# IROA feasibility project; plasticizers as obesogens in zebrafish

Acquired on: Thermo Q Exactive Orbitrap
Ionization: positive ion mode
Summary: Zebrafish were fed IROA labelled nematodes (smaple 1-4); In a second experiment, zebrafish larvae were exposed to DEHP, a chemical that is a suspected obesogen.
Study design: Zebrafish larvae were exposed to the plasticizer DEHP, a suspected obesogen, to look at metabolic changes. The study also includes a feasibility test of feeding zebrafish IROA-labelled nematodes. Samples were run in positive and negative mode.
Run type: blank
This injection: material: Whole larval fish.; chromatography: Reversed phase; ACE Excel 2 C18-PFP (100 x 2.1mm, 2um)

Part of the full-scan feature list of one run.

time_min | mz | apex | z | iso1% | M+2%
0.08 | 167.998 | 1.5e5 | - | - | -
0.08 | 156.966 | 1.5e5 | - | - | -
0.08 | 223.987 | 1.2e5 | - | - | -
0.08 | 116.070 | 9.3e4 | - | - | -
0.08 | 164.994 | 8.3e4 | - | - | -
0.08 | 85.076 | 8.3e4 | - | - | -
0.08 | 125.530 | 7.2e4 | - | - | -
0.08 | 208.943 | 6.0e4 | - | - | -
0.08 | 152.478 | 5.6e4 | - | - | -
0.08 | 197.992 | 4.2e4 | - | - | -
0.08 | 189.980 | 4.1e4 | - | - | -
0.08 | 218.984 | 4.0e4 | - | - | -
0.08 | 149.956 | 3.6e4 | - | - | -
0.08 | 126.972 | 1.3e5 | - | - | -
0.08 | 169.998 | 1.3e5 | - | - | -
0.08 | 128.971 | 1.1e5 | - | - | -
0.08 | 128.950 | 8.7e4 | - | - | -
0.08 | 75.055 | 8.6e4 | - | - | -
0.08 | 226.974 | 7.8e4 | - | - | -
0.08 | 116.524 | 7.4e4 | - | - | -
0.08 | 162.002 | 6.2e4 | - | - | -
0.08 | 161.003 | 5.4e4 | - | - | -
0.08 | 178.990 | 4.2e4 | - | - | -
0.08 | 108.023 | 4.2e4 | - | - | -
0.08 | 208.039 | 4.0e4 | - | - | -
0.08 | 184.485 | 4.0e4 | - | - | -
0.08 | 128.070 | 3.7e4 | - | - | -
0.09 | 195.993 | 1.5e5 | - | - | -
0.09 | 134.045 | 1.0e5 | - | - | -
0.09 | 125.965 | 5.3e4 | - | - | -
0.09 | 226.951 | 4.0e4 | - | - | -
0.10 | 115.050 | 9.7e4 | - | - | -
0.10 | 136.062 | 3.6e4 | - | - | -
0.11 | 93.021 | 6.8e4 | - | - | -
0.11 | 83.536 | 5.7e4 | - | - | -
0.11 | 114.073 | 4.0e4 | - | - | -
0.11 | 84.045 | 5.4e4 | - | - | -
0.11 | 190.993 | 4.5e4 | - | - | -
0.12 | 172.977 | 8.3e4 | - | - | -
0.12 | 79.006 | 4.4e4 | - | - | -
0.12 | 90.521 | 4.3e4 | - | - | -
0.13 | 200.972 | 4.0e4 | - | - | -
0.13 | 100.050 | 3.5e4 | - | - | -
0.14 | 114.055 | 5.7e4 | - | - | -
0.14 | 161.969 | 1.2e5 | - | - | -
0.15 | 87.044 | 7.3e4 | - | - | -
0.15 | 190.003 | 5.8e4 | - | - | -
0.15 | 152.947 | 5.2e4 | - | - | -
0.15 | 104.045 | 4.2e4 | - | - | -
0.16 | 101.034 | 8.4e4 | - | - | -
0.17 | 74.060 | 3.3e5 | 1 | 6 | -
0.17 | 186.956 | 1.8e5 | - | - | -
0.17 | 148.039 | 7.2e4 | - | - | -
0.18 | 94.005 | 2.4e5 | - | - | -
0.18 | 102.055 | 8.4e4 | - | - | -
0.18 | 96.002 | 8.4e4 | - | - | -
0.18 | 113.034 | 6.5e4 | - | - | -
0.20 | 88.039 | 1.2e5 | - | - | -
0.20 | 84.081 | 5.7e4 | - | - | -
0.20 | 100.039 | 1.1e5 | - | - | -
0.21 | 115.075 | 7.5e4 | - | - | -
0.21 | 76.039 | 5.8e4 | - | - | -
0.21 | 101.059 | 7.1e4 | - | - | -
0.21 | 163.965 | 4.8e4 | - | - | -
0.24 | 99.055 | 1.3e5 | - | - | -
0.25 | 118.050 | 4.6e4 | - | - | -
0.26 | 119.081 | 1.5e5 | - | - | -
0.27 | 103.050 | 7.2e4 | - | - | -
0.27 | 177.135 | 3.5e4 | - | - | -
0.28 | 120.077 | 7.5e4 | - | - | -
0.28 | 104.034 | 4.0e4 | - | - | -
0.31 | 129.963 | 3.9e4 | - | - | -
0.31 | 127.967 | 5.9e4 | - | - | -
0.32 | 177.980 | 5.9e4 | - | - | -
0.34 | 116.053 | 2.3e5 | - | - | -
0.34 | 120.055 | 3.5e4 | - | - | -
0.41 | 88.076 | 1.2e5 | - | - | -
0.42 | 88.076 | 1.3e5 | - | - | -
0.43 | 98.984 | 2.2e5 | - | - | -
0.50 | 157.973 | 9.7e4 | - | - | -
0.51 | 160.973 | 4.4e4 | - | - | -
0.53 | 156.042 | 3.1e5 | - | - | -
0.55 | 141.978 | 8.1e4 | - | - | -
0.55 | 193.989 | 7.6e4 | - | - | -
0.55 | 167.977 | 7.2e4 | - | - | -
0.55 | 187.126 | 5.2e4 | - | - | -
0.55 | 123.044 | 4.0e4 | - | - | -
0.55 | 121.072 | 4.1e4 | - | - | -
0.56 | 198.001 | 1.2e5 | - | - | -
0.56 | 152.997 | 8.5e4 | - | - | -
0.56 | 138.986 | 6.7e4 | - | - | -
0.56 | 166.029 | 5.3e4 | - | - | -
0.56 | 89.035 | 1.5e5 | - | - | -
0.56 | 161.050 | 9.7e4 | - | - | -
0.57 | 97.008 | 2.2e5 | - | - | -
0.57 | 174.984 | 8.4e4 | - | - | -
0.57 | 138.034 | 7.6e4 | - | - | -
0.57 | 172.018 | 7.0e4 | - | - | -
0.57 | 116.976 | 5.3e4 | - | - | -
0.57 | 125.002 | 2.5e5 | - | - | -
0.57 | 199.029 | 6.1e4 | - | - | -
0.57 | 144.023 | 6.1e4 | - | - | -
0.57 | 140.982 | 5.1e4 | - | - | -
0.57 | 201.992 | 4.7e4 | - | - | -
0.58 | 134.987 | 1.6e5 | - | - | -
0.58 | 83.037 | 8.7e4 | - | - | -
0.58 | 207.985 | 7.1e4 | - | - | -
0.58 | 184.969 | 6.0e4 | - | - | -
0.58 | 171.034 | 5.2e4 | - | - | -
0.58 | 204.027 | 4.2e4 | - | - | -
0.58 | 78.997 | 1.2e5 | - | - | -
0.58 | 106.008 | 6.4e4 | - | - | -
0.58 | 116.966 | 5.9e4 | - | - | -
0.58 | 97.526 | 4.0e4 | - | - | -
0.58 | 88.981 | 4.0e4 | - | - | -
0.59 | 83.536 | 2.8e5 | - | - | -
0.59 | 73.532 | 8.1e4 | - | - | -
0.59 | 203.034 | 5.0e4 | - | - | -
0.59 | 134.003 | 4.7e4 | - | - | -
0.59 | 89.021 | 3.8e4 | - | - | -
0.59 | 184.945 | 3.8e4 | - | - | -
0.59 | 82.022 | 1.3e5 | - | - | -
0.59 | 82.014 | 6.1e4 | - | - | -
0.59 | 96.526 | 5.4e4 | - | - | -
0.59 | 104.030 | 4.8e4 | - | - | -
0.59 | 136.931 | 4.6e4 | - | - | -
0.59 | 93.024 | 4.5e4 | - | - | -
0.59 | 88.525 | 2.1e5 | - | - | -
0.59 | 97.029 | 2.0e5 | - | - | -
0.59 | 97.534 | 1.4e5 | - | - | -
0.59 | 120.981 | 1.1e5 | - | - | -
0.59 | 104.008 | 9.1e4 | - | - | -
0.59 | 91.542 | 8.7e4 | - | - | -
0.59 | 196.927 | 6.6e4 | - | - | -
0.59 | 208.990 | 6.4e4 | - | - | -
0.59 | 195.927 | 5.1e4 | - | - | -
0.59 | 154.951 | 4.8e4 | - | - | -
0.59 | 79.516 | 4.7e4 | - | - | -
0.59 | 146.975 | 4.7e4 | - | - | -
0.59 | 92.024 | 4.3e4 | - | - | -
0.59 | 186.019 | 4.0e4 | - | - | -
0.59 | 179.990 | 4.0e4 | - | - | -
0.60 | 129.019 | 2.9e5 | - | - | -
0.60 | 91.024 | 2.9e5 | - | - | -
0.60 | 146.029 | 2.0e5 | 1 | 15 | 19
0.60 | 144.992 | 2.0e5 | 1 | 15 | -
0.60 | 100.029 | 1.8e5 | - | - | -
0.60 | 187.987 | 1.6e5 | - | - | -
0.60 | 102.535 | 1.5e5 | - | - | -
0.60 | 169.975 | 1.4e5 | - | - | -
0.60 | 108.536 | 1.2e5 | - | - | -
0.60 | 88.521 | 1.2e5 | - | - | -
0.60 | 199.927 | 1.2e5 | - | - | -
0.60 | 147.989 | 9.2e4 | - | - | -
0.60 | 169.045 | 8.9e4 | - | - | -
0.60 | 141.921 | 6.2e4 | - | - | -
0.60 | 231.970 | 6.1e4 | - | - | -
0.60 | 198.928 | 6.0e4 | - | - | -
0.60 | 106.539 | 5.9e4 | - | - | -
0.60 | 80.016 | 5.3e4 | - | - | -
0.60 | 126.997 | 5.2e4 | - | - | -
0.60 | 108.926 | 5.2e4 | - | - | -
0.60 | 182.947 | 4.7e4 | - | - | -
0.60 | 83.517 | 4.1e4 | - | - | -
0.60 | 134.992 | 4.0e4 | - | - | -
0.60 | 185.974 | 3.9e4 | - | - | -
0.60 | 98.471 | 3.9e4 | - | - | -
0.60 | 95.031 | 3.7e4 | - | - | -
0.60 | 132.004 | 3.4e5 | - | - | -
0.60 | 162.008 | 3.0e5 | - | - | -
0.60 | 129.979 | 2.2e5 | - | - | -
0.60 | 105.963 | 2.1e5 | - | - | -
0.60 | 118.984 | 1.7e5 | - | - | -
0.60 | 111.009 | 1.6e5 | - | - | -
0.60 | 177.957 | 1.5e5 | - | - | -
0.60 | 107.960 | 1.3e5 | - | - | -
0.60 | 97.991 | 1.2e5 | - | - | -
0.60 | 211.002 | 1.1e5 | - | - | -
0.60 | 70.514 | 9.5e4 | - | - | -
0.60 | 99.003 | 8.5e4 | - | - | -
0.60 | 86.993 | 7.9e4 | - | - | -
0.60 | 94.521 | 7.8e4 | - | - | -
0.60 | 180.951 | 7.6e4 | - | - | -
0.60 | 102.518 | 7.5e4 | - | - | -
0.60 | 100.529 | 6.4e4 | - | - | -
0.60 | 114.497 | 5.5e4 | - | - | -
0.60 | 208.954 | 5.3e4 | - | - | -
0.60 | 233.967 | 5.3e4 | - | - | -
0.60 | 273.955 | 4.9e4 | - | - | -
0.60 | 155.980 | 4.9e4 | - | - | -
0.60 | 256.895 | 4.8e4 | - | - | -
0.60 | 131.481 | 4.7e4 | - | - | -
0.60 | 88.953 | 4.1e4 | - | - | -
0.60 | 86.026 | 4.0e4 | - | - | -
0.60 | 210.986 | 3.8e4 | - | - | -
0.60 | 130.997 | 3.5e4 | - | - | -
0.61 | 79.520 | 2.9e5 | - | - | -
0.61 | 91.524 | 2.2e5 | - | - | -
0.61 | 83.037 | 2.2e5 | - | - | -
0.61 | 214.917 | 1.6e5 | - | - | -
